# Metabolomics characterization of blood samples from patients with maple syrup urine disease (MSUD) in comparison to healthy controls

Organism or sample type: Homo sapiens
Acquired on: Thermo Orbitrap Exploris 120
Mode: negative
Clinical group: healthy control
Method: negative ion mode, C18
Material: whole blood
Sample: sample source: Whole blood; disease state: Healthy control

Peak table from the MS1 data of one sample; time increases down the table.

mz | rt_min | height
857.6751 | 2.82 | 1.2e5
642.4872 | 2.82 | 9.2e4
85.0295 | 2.82 | 8.7e4
156.9447 | 2.82 | 6.7e4
103.0245 | 2.82 | 6.5e4
675.1868 | 2.82 | 4.4e4
105.0172 | 2.82 | 7.4e5
847.6266 | 2.82 | 5.4e5
672.4694 | 2.82 | 3.2e5
93.8458 | 2.82 | 1.9e5
719.5330 | 2.82 | 1.0e5
569.4984 | 2.82 | 8.6e4
379.3218 | 2.82 | 7.2e4
912.5945 | 2.82 | 7.2e4
785.5163 | 2.82 | 6.3e4
171.0663 | 2.82 | 5.3e4
407.2832 | 2.82 | 5.3e4
188.9516 | 2.82 | 5.0e4
926.6105 | 2.83 | 1.5e5
165.0407 | 2.83 | 8.6e4
112.0516 | 2.83 | 7.6e4
283.2787 | 2.83 | 4.7e5
796.5134 | 2.83 | 1.6e5
383.3167 | 2.83 | 1.4e5
610.4091 | 2.83 | 1.1e5
795.5504 | 2.83 | 6.2e4
482.2545 | 2.83 | 5.2e4
227.0741 | 2.83 | 4.5e4
88.0404 | 2.83 | 4.5e4
867.5952 | 2.84 | 4.7e5
778.5774 | 2.84 | 3.0e5
283.2853 | 2.84 | 1.8e5
368.3615 | 2.84 | 9.8e4
596.4981 | 2.84 | 9.8e4
239.0674 | 2.84 | 7.1e4
158.9890 | 2.84 | 6.7e4
852.6116 | 2.84 | 6.6e4
402.3081 | 2.84 | 6.1e4
217.0503 | 2.84 | 6.1e4
503.4107 | 2.84 | 5.4e4
116.9345 | 2.84 | 5.1e4
130.0873 | 2.84 | 4.9e4
125.9003 | 2.84 | 4.5e4
127.0013 | 2.84 | 6.1e5
160.0377 | 2.84 | 2.7e5
707.5946 | 2.84 | 7.0e4
491.3204 | 2.84 | 6.6e4
576.4717 | 2.84 | 5.6e4
911.5656 | 2.85 | 8.5e4
277.1807 | 2.85 | 6.7e4
580.4945 | 2.85 | 6.2e4
163.0374 | 2.85 | 5.2e4
105.0172 | 2.85 | 7.1e5
831.5952 | 2.85 | 4.7e5
93.9573 | 2.85 | 8.0e4
90.0277 | 2.85 | 7.4e4
873.6993 | 2.85 | 7.1e4
384.3201 | 2.85 | 4.9e4
145.0507 | 2.85 | 4.9e4
779.5606 | 2.85 | 4.8e4
160.9375 | 2.85 | 4.7e4
131.0350 | 2.85 | 4.6e4
411.3845 | 2.86 | 1.7e5
283.2876 | 2.86 | 1.0e5
177.9682 | 2.86 | 8.7e4
917.5404 | 2.86 | 5.3e4
705.4867 | 2.86 | 4.9e4
203.0866 | 2.86 | 4.7e4
827.5639 | 2.86 | 4.8e5
798.5274 | 2.86 | 1.7e5
79.6141 | 2.86 | 1.6e5
165.0406 | 2.86 | 7.2e4
816.5328 | 2.86 | 6.6e4
770.5704 | 2.86 | 6.2e4
79.7256 | 2.86 | 6.2e4
239.1289 | 2.86 | 5.8e4
771.5751 | 2.86 | 5.1e4
697.4815 | 2.86 | 1.8e5
843.5508 | 2.86 | 1.6e5
888.5589 | 2.86 | 1.5e5
922.5793 | 2.86 | 1.4e5
770.4978 | 2.86 | 1.1e5
82.5048 | 2.86 | 6.9e4
378.2416 | 2.86 | 5.8e4
908.5633 | 2.86 | 5.5e4
355.3217 | 2.86 | 5.3e4
361.3114 | 2.86 | 5.0e4
852.5761 | 2.87 | 1.3e5
130.0874 | 2.87 | 6.6e4
171.0287 | 2.87 | 5.7e4
381.3375 | 2.87 | 5.4e4
201.1133 | 2.87 | 4.9e4
341.1089 | 2.87 | 4.7e4
105.0172 | 2.87 | 6.4e5
93.5094 | 2.87 | 8.3e4
735.5656 | 2.87 | 7.2e4
247.0417 | 2.87 | 5.9e4
68.9957 | 2.87 | 4.5e4
325.3112 | 2.88 | 2.0e5
93.3979 | 2.88 | 1.9e5
698.4850 | 2.88 | 1.0e5
509.3310 | 2.88 | 9.9e4
443.2475 | 2.88 | 6.8e4
114.9493 | 2.88 | 5.2e4
519.3481 | 2.88 | 6.3e5
505.3330 | 2.88 | 1.7e5
98.3951 | 2.88 | 9.0e4
118.0365 | 2.88 | 7.3e4
127.0013 | 2.89 | 6.4e5
561.3799 | 2.89 | 1.6e5
299.2593 | 2.89 | 6.1e4
791.5417 | 2.89 | 1.8e5
543.4421 | 2.89 | 6.4e4
842.5555 | 2.89 | 4.8e4
557.4576 | 2.90 | 2.6e5
491.3595 | 2.90 | 2.5e5
921.6347 | 2.90 | 6.0e4
707.6392 | 2.90 | 5.5e4
825.5468 | 2.90 | 4.9e4
734.5534 | 2.91 | 8.8e4
361.2576 | 2.91 | 6.6e4
446.3311 | 2.91 | 6.5e4
770.5681 | 2.91 | 6.0e4
833.6110 | 2.91 | 1.1e5
387.3269 | 2.91 | 8.6e4
127.0013 | 2.91 | 5.7e5
867.6594 | 2.91 | 9.4e4
177.0384 | 2.91 | 5.2e4
675.1864 | 2.91 | 4.6e4
116.0717 | 2.91 | 4.6e4
381.3738 | 2.92 | 1.6e5
778.5596 | 2.92 | 1.0e5
201.0420 | 2.92 | 6.9e4
82.9463 | 2.92 | 6.4e4
773.5813 | 2.92 | 5.1e4
341.1089 | 2.92 | 5.0e4
468.3036 | 2.92 | 4.7e4
747.5658 | 2.92 | 7.0e5
733.5499 | 2.92 | 1.2e5
423.3844 | 2.92 | 6.7e4
219.0295 | 2.92 | 6.3e4
653.5361 | 2.92 | 5.4e4
246.0454 | 2.92 | 5.4e4
842.5190 | 2.93 | 1.1e5
525.3799 | 2.93 | 5.8e4
829.5709 | 2.93 | 5.4e4
161.9356 | 2.93 | 5.0e4
790.5377 | 2.93 | 3.1e5
84.9475 | 2.93 | 2.3e5
920.6318 | 2.93 | 9.2e4
165.0408 | 2.93 | 9.0e4
382.3773 | 2.93 | 5.6e4
115.0401 | 2.93 | 5.6e4
749.5216 | 2.93 | 5.5e4
241.1809 | 2.93 | 4.4e4
827.5204 | 2.94 | 5.9e4
841.6440 | 2.94 | 6.9e4
297.2800 | 2.95 | 5.1e5
777.5640 | 2.95 | 4.8e5
595.5422 | 2.95 | 3.1e5
846.5266 | 2.95 | 1.3e5
467.3004 | 2.95 | 1.2e5
828.5196 | 2.95 | 6.4e4
551.4682 | 2.95 | 5.0e4
475.3432 | 2.95 | 4.6e4
437.3637 | 2.95 | 1.3e5
311.2229 | 2.95 | 1.3e5
767.5387 | 2.95 | 1.2e5
85.0590 | 2.95 | 8.3e4
667.4725 | 2.95 | 5.2e4
323.2957 | 2.95 | 7.8e4
173.9548 | 2.95 | 6.7e4
90.0277 | 2.95 | 5.9e4
522.3226 | 2.95 | 4.8e4
116.9345 | 2.95 | 4.6e4
213.1496 | 2.95 | 4.5e4
82.0569 | 2.96 | 2.7e5
596.5455 | 2.96 | 1.6e5
82.1684 | 2.96 | 9.7e4
799.5310 | 2.96 | 9.5e4
165.0407 | 2.96 | 8.4e4
801.5035 | 2.96 | 7.4e4
288.9943 | 2.96 | 4.8e4
103.0401 | 2.96 | 4.4e4
134.8947 | 2.97 | 5.9e5
90.0593 | 2.97 | 3.3e5
820.5111 | 2.97 | 1.3e5
858.5275 | 2.97 | 1.2e5
283.2541 | 2.97 | 7.8e4
521.3849 | 2.97 | 4.6e4
408.2786 | 2.97 | 4.6e4
93.0207 | 2.97 | 2.8e5
599.5202 | 2.97 | 4.8e4
707.5947 | 2.98 | 6.6e4
114.9493 | 2.98 | 6.5e4
87.6166 | 2.98 | 6.0e4
577.4840 | 2.98 | 8.1e4
581.5265 | 2.98 | 7.7e4
93.0615 | 2.98 | 6.4e4
843.5225 | 2.98 | 5.8e4
